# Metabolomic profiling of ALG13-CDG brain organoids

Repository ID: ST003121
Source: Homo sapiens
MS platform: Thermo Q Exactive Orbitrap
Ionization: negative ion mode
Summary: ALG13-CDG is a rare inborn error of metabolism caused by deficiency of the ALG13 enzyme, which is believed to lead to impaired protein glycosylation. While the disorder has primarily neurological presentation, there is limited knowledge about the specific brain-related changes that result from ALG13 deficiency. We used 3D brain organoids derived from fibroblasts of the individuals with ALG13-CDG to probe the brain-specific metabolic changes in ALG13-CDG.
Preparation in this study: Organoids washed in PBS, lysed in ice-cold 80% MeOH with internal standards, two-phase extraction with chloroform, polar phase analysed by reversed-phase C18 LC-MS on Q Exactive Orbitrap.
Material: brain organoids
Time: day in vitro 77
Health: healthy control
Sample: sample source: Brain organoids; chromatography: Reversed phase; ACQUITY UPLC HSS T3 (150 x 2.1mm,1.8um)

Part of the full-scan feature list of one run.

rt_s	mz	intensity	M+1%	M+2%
93	200.054	7.3e5	-	-
93	217.048	6.9e5	-	-
94	310.125	1.2e7	11	-
94	405.142	2.1e6	-	-
94	472.179	9.4e5	-	-
94	312.141	7.1e5	-	-
94	368.092	6.4e5	-	-
94	378.131	5.1e5	-	-
94	579.208	4.6e6	-	-
94	499.230	2.5e6	17	-
94	477.176	1.6e6	20	-
94	679.293	9.2e5	-	-
94	390.142	7.6e5	-	-
95	130.062	8.9e6	4	-
95	368.160	4.7e6	14	4
95	737.328	2.4e6	23	-
95	122.976	1.1e6	-	-
95	975.421	1.0e6	37	-
95	389.159	7.2e5	-	-
95	606.260	1.1e7	21	8
95	79.957	1.0e7	-	-
95	844.355	4.1e6	23	10
95	447.165	5.1e5	-	-
96	713.288	1.2e7	25	11
96	238.088	6.2e6	-	-
96	238.091	5.4e6	-	-
96	79.956	2.3e6	-	-
96	122.976	2.1e6	-	-
96	235.076	2.1e6	9	24
96	473.174	7.7e5	26	109
96	140.986	6.3e5	-	-
96	951.382	4.3e6	38	20
96	253.086	6.5e5	-	-
97	114.056	9.6e6	5	-
97	79.957	9.3e6	-	-
97	770.204	6.9e5	47	22
98	458.181	6.1e6	20	4
98	102.056	1.8e6	-	-
98	151.061	9.2e5	-	-
98	513.146	8.1e5	19	-
98	425.201	5.8e5	-	-
98	294.119	5.4e5	-	-
98	415.138	5.0e5	-	-
98	549.197	1.1e6	23	-
98	580.212	1.0e6	-	-
99	122.025	1.1e6	-	-
99	498.176	6.8e5	-	-
99	212.075	1.2e7	-	-
99	104.035	3.0e6	-	-
99	74.025	2.6e6	-	-
99	237.099	2.5e6	-	-
99	127.051	2.1e6	6	-
99	254.088	2.1e6	10	-
99	735.269	8.2e5	-	-
99	237.130	5.4e5	-	-
100	383.160	1.1e7	14	5
100	325.124	6.3e6	-	-
100	424.198	3.6e6	-	-
100	113.024	2.7e6	-	-
100	494.194	1.6e6	16	-
100	237.080	1.1e6	-	-
100	417.141	9.2e5	-	-
100	452.147	8.9e5	-	-
100	681.239	7.9e5	-	-
101	359.118	7.9e5	-	-
102	239.077	1.2e7	-	-
102	181.072	9.0e6	-	-
102	268.103	3.2e6	11	-
102	362.105	1.9e6	-	-
102	417.169	8.4e5	-	-
102	475.208	5.5e5	-	-
102	116.072	1.2e7	-	-
102	298.114	5.3e6	-	-
102	108.012	2.5e6	-	-
102	161.046	2.4e6	-	-
102	141.017	2.4e6	-	-
102	288.075	1.7e6	16	-
102	284.098	1.6e6	14	-
102	420.153	1.1e6	-	-
102	71.014	9.3e5	-	-
102	417.143	7.6e5	-	-
102	326.128	6.9e5	-	-
103	119.035	6.0e6	-	-
103	101.024	2.2e6	5	-
103	417.141	9.1e5	-	-
103	405.142	6.3e5	-	-
103	237.074	5.0e5	-	-
103	115.921	1.3e7	-	-
103	196.073	5.9e6	8	-
103	497.172	3.9e6	-	-
103	369.120	6.8e5	-	-
104	234.976	4.3e6	-	-
104	434.171	3.0e6	-	-
104	237.100	1.2e6	-	-
104	160.935	1.1e6	-	-
104	367.104	1.1e6	16	-
104	115.921	1.2e7	-	-
104	116.929	8.2e6	-	-
104	130.944	5.3e6	-	-
104	296.134	3.7e6	10	-
104	100.934	2.6e6	-	-
104	132.923	1.7e6	-	-
104	122.025	1.5e6	-	-
104	116.921	1.5e6	-	-
104	99.926	1.1e6	-	-
105	141.017	6.1e6	-	-
105	113.926	7.4e5	-	-
105	131.944	5.9e5	-	-
106	337.016	3.1e6	6	4
106	121.030	2.8e6	-	-
106	160.936	2.2e6	-	-
106	335.067	1.2e6	-	-
106	159.939	8.2e5	-	-
106	121.031	6.5e5	-	-
107	319.094	3.1e6	11	6
107	236.971	3.1e6	-	-
108	141.017	8.9e6	-	-
108	158.939	2.5e6	-	-
108	376.152	6.3e5	20	-
109	413.053	8.3e5	-	-
110	235.973	1.5e7	-	-
110	140.012	4.4e6	-	-
110	198.075	1.7e6	8	-
110	354.029	7.2e5	10	-
110	414.051	5.2e5	-	-
111	378.110	1.2e6	-	-
111	350.088	5.5e5	-	-
112	293.031	2.1e6	11	-
113	141.017	1.0e7	-	-
113	140.012	8.7e6	-	-
113	263.993	5.9e5	18	-
114	292.033	9.7e5	-	-
114	234.976	1.5e7	-	-
114	156.991	1.3e6	-	-
115	119.035	3.8e6	-	-
115	249.978	2.6e6	-	-
115	148.044	2.5e6	-	-
118	119.035	3.2e6	-	-
120	140.012	1.5e7	-	-
120	148.044	6.4e6	4	-
122	317.976	1.3e6	-	-
123	249.978	3.3e6	-	-
123	291.988	1.5e6	10	-
123	316.978	8.2e5	10	37
123	232.975	1.7e6	7	8
124	116.929	7.3e6	-	-
124	115.921	3.1e6	-	-
124	158.939	1.9e6	-	-
124	119.035	3.3e6	-	-
124	78.959	1.2e6	-	-
126	78.959	1.3e6	-	-
127	325.003	8.5e5	10	-
127	255.952	8.0e5	-	-
127	116.929	7.7e6	-	-
127	236.971	6.6e6	-	-
127	196.073	2.9e6	-	-
127	221.958	1.4e6	8	-
127	271.940	8.3e5	-	-
127	230.047	7.5e5	-	-
127	256.950	6.9e5	-	-
127	149.047	5.3e5	-	-
128	116.929	8.0e6	-	-
128	222.015	1.2e6	-	-
128	207.967	1.1e6	-	-
128	316.971	8.0e5	-	-
130	148.044	1.1e7	6	4
130	119.035	3.5e6	-	-
133	78.959	1.3e6	-	-
134	116.929	8.0e6	-	-
139	331.109	5.1e5	-	-
139	119.035	3.8e6	-	-
143	141.017	8.5e6	-	-
143	116.929	8.1e6	-	-
145	78.959	1.4e6	-	-
146	168.043	6.7e6	-	-
147	357.025	5.9e5	-	-
148	130.087	7.4e6	-	-
150	262.069	6.0e5	-	-
154	141.017	7.6e6	-	-
157	78.959	1.4e6	-	-
160	130.085	5.1e5	-	-
162	135.031	9.6e5	-	-
164	119.035	3.9e6	-	-
167	116.929	8.5e6	-	-
167	78.959	1.7e6	-	-
167	321.085	6.4e5	14	-
168	307.046	2.7e6	10	-
168	281.030	2.0e6	5	-
168	378.120	1.0e6	-	-
168	314.156	5.8e5	-	-
170	116.929	9.1e6	-	-
170	313.153	4.9e6	-	-
170	323.077	3.1e6	-	-
170	363.132	2.0e6	14	-
170	293.088	6.7e5	11	-
170	283.163	6.0e5	-	-
171	306.049	1.6e6	-	-
171	226.075	9.3e5	9	-
172	150.056	5.7e5	15	-
173	308.044	6.1e5	-	-
176	116.929	9.6e6	-	-
176	168.043	9.3e6	4	1
176	141.017	7.8e6	-	-
176	212.090	2.9e6	9	-
176	243.083	1.7e6	-	-
176	119.035	3.7e6	-	-
177	116.929	7.9e6	-	-
179	116.929	6.9e6	-	-
182	131.091	4.8e6	-	-
184	119.035	3.2e6	-	-
186	168.043	7.8e6	-	-
186	166.051	3.2e6	-	-
186	119.035	3.4e6	-	-
186	425.145	6.4e5	-	-
189	228.064	1.8e6	-	-
190	140.012	1.1e7	-	-
190	168.043	8.0e6	-	-
192	119.035	3.7e6	-	-
193	116.929	6.1e6	-	-
193	419.039	5.2e5	-	-
193	141.017	9.8e6	-	-
195	116.929	5.2e6	-	-
196	119.035	3.3e6	-	-
198	141.017	8.9e6	-	-
198	140.012	8.6e6	-	-
202	78.959	6.7e5	-	-
205	141.017	9.5e6	-	-
205	140.012	7.4e6	-	-
205	168.043	5.8e6	-	-
208	140.012	7.5e6	-	-
208	116.929	6.5e6	-	-
213	119.035	3.7e6	-	-
215	140.012	5.5e6	-	-
216	141.017	8.6e6	-	-
216	116.929	5.9e6	-	-
216	119.035	4.6e6	-	-
216	153.032	5.1e5	-	-
224	119.035	3.5e6	-	-
224	249.978	1.4e6	-	-
228	141.017	9.2e6	-	-
230	119.035	3.4e6	-	-
231	116.929	6.1e6	-	-
231	115.921	2.1e6	-	-
234	141.017	8.8e6	-	-
236	119.035	4.2e6	-	-
238	116.929	6.3e6	-	-
239	121.030	2.0e6	-	-
239	141.017	1.0e7	-	-
239	140.012	4.1e6	-	-
240	116.929	5.3e6	-	-
245	153.032	7.4e5	-	-
251	212.075	1.5e7	-	-
251	116.929	6.4e6	-	-
252	141.017	1.1e7	-	-
252	140.012	3.4e6	-	-
252	156.013	2.6e6	7	-
252	115.921	2.5e6	-	-
252	213.053	1.2e6	-	-
252	153.032	1.0e6	-	-
252	199.038	4.9e5	-	-
255	116.929	5.8e6	-	-
256	153.032	9.6e5	-	-
257	112.002	5.4e5	-	-
258	119.035	4.1e6	-	-
261	116.929	6.2e6	-	-
264	153.032	6.1e5	-	-
269	141.017	1.0e7	-	-
271	116.929	6.5e6	-	-
276	116.929	6.1e6	-	-
278	141.017	1.1e7	-	-
279	119.035	4.1e6	-	-
280	141.017	1.0e7	-	-
281	141.017	1.1e7	-	-
281	156.013	2.4e6	-	-
286	116.929	5.8e6	-	-
287	156.013	2.3e6	-	-
287	194.049	1.4e6	6	4
288	141.017	1.2e7	-	-
288	116.929	5.8e6	-	-
289	119.035	4.0e6	-	-
290	141.017	1.1e7	-	-
294	119.035	4.6e6	-	-
295	121.030	2.2e6	-	-
296	119.035	3.6e6	-	-
299	116.929	5.1e6	-	-
301	119.035	4.4e6	-	-
303	119.035	4.1e6	-	-
307	116.929	6.1e6	-	-
308	141.017	1.2e7	-	-
312	116.929	6.4e6	-	-
313	119.035	4.5e6	-	-
315	164.072	4.8e6	-	-
319	141.017	1.2e7	-	-
319	119.035	3.8e6	-	-
320	164.072	1.3e7	-	-
320	116.929	7.3e6	-	-
323	164.072	1.4e7	-	-
323	119.035	4.6e6	-	-
324	141.017	1.0e7	-	-
326	164.072	1.7e7	-	-
334	116.929	7.6e6	-	-
334	119.035	4.4e6	-	-
336	119.035	4.2e6	-	-
339	147.045	6.6e5	-	-
340	141.017	1.2e7	-	-
343	253.987	7.4e5	-	-
343	446.089	6.3e5	-	-
344	116.929	8.4e6	-	-
344	165.075	4.4e6	4	-
344	246.075	2.2e6	12	-
344	147.045	1.0e6	9	-
344	340.033	1.3e6	-	-
345	341.031	2.1e6	14	3
346	260.059	7.0e5	-	-
351	141.017	1.1e7	-	-
353	119.035	4.8e6	-	-
355	119.035	5.1e6	-	-
356	115.921	2.4e6	-	-
359	303.961	1.0e6	-	-
360	141.017	1.3e7	-	-
360	115.921	2.4e6	-	-
360	160.062	2.4e6	-	-
364	146.046	2.8e6	-	-
365	119.035	5.3e6	-	-
366	302.963	7.3e5	-	-
367	155.002	3.8e6	-	-
367	221.958	2.2e6	-	-
367	220.960	1.4e6	-	-
369	146.046	7.4e6	-	-
369	316.978	2.1e6	-	-
369	318.974	8.4e5	-	-
369	174.955	7.8e5	-	-
369	211.929	5.0e5	-	-
370	317.976	2.6e6	-	-
370	271.940	2.1e6	-	-
370	177.968	1.3e6	-	-
370	213.908	1.1e6	-	-
373	146.046	1.4e7	-	-
373	141.017	1.3e7	-	-
373	222.956	5.5e5	-	-
374	146.046	1.4e7	-	-
374	141.017	1.2e7	-	-
375	300.127	6.4e5	-	-
376	141.017	1.5e7	-	-
376	116.929	1.3e7	-	-
376	223.020	7.1e5	-	-
376	178.973	5.7e5	-	-
376	94.981	5.0e5	-	-
377	128.035	2.5e6	-	-
378	119.035	5.2e6	-	-
380	141.017	1.3e7	-	-
381	119.035	4.7e6	-	-
382	128.035	6.3e6	-	-
383	102.056	6.5e6	-	-
384	146.042	6.4e5	-	-
385	157.091	3.7e6	-	-
387	245.971	2.3e6	-	-
387	183.971	1.0e6	-	-
387	201.981	5.0e5	-	-
387	102.056	8.4e6	4	-
387	119.035	6.1e6	-	-
387	293.099	1.0e6	13	-
387	147.043	5.1e5	-	-
388	349.018	1.1e6	10	40
389	315.080	3.7e6	11	-
390	350.016	2.0e6	-	-
390	128.035	1.2e7	5	-
390	114.056	2.1e6	-	-
391	116.929	1.1e7	-	-
391	262.984	3.2e6	8	-
391	168.028	3.1e6	6	-
391	261.986	2.6e6	-	-
391	263.982	1.0e6	-	-
391	244.022	8.6e5	-	-
392	266.004	7.5e5	-	-
392	194.906	6.6e5	-	-
393	371.998	5.3e5	-	-
393	119.035	5.1e6	-	-
394	98.025	1.2e6	5	-
397	117.019	9.7e5	-	-
397	235.961	5.0e5	-	-
398	228.049	2.3e6	-	-
398	146.049	6.6e5	-	-
400	119.035	5.3e6	-	-
400	132.030	6.5e6	-	-
401	250.031	6.0e5	-	-
401	141.017	1.3e7	-	-
402	132.030	9.0e6	-	-
403	141.017	1.3e7	-	-
404	141.017	1.3e7	-	-
407	116.929	1.5e7	-	-
408	141.017	1.3e7	-	-
409	295.096	1.6e7	11	5
411	119.035	5.3e6	-	-
412	116.929	1.5e7	-	-
412	88.040	1.2e6	-	-
412	115.004	5.5e5	-	-
413	141.017	1.5e7	-	-
413	214.033	1.8e6	8	-
413	247.971	1.4e6	8	-
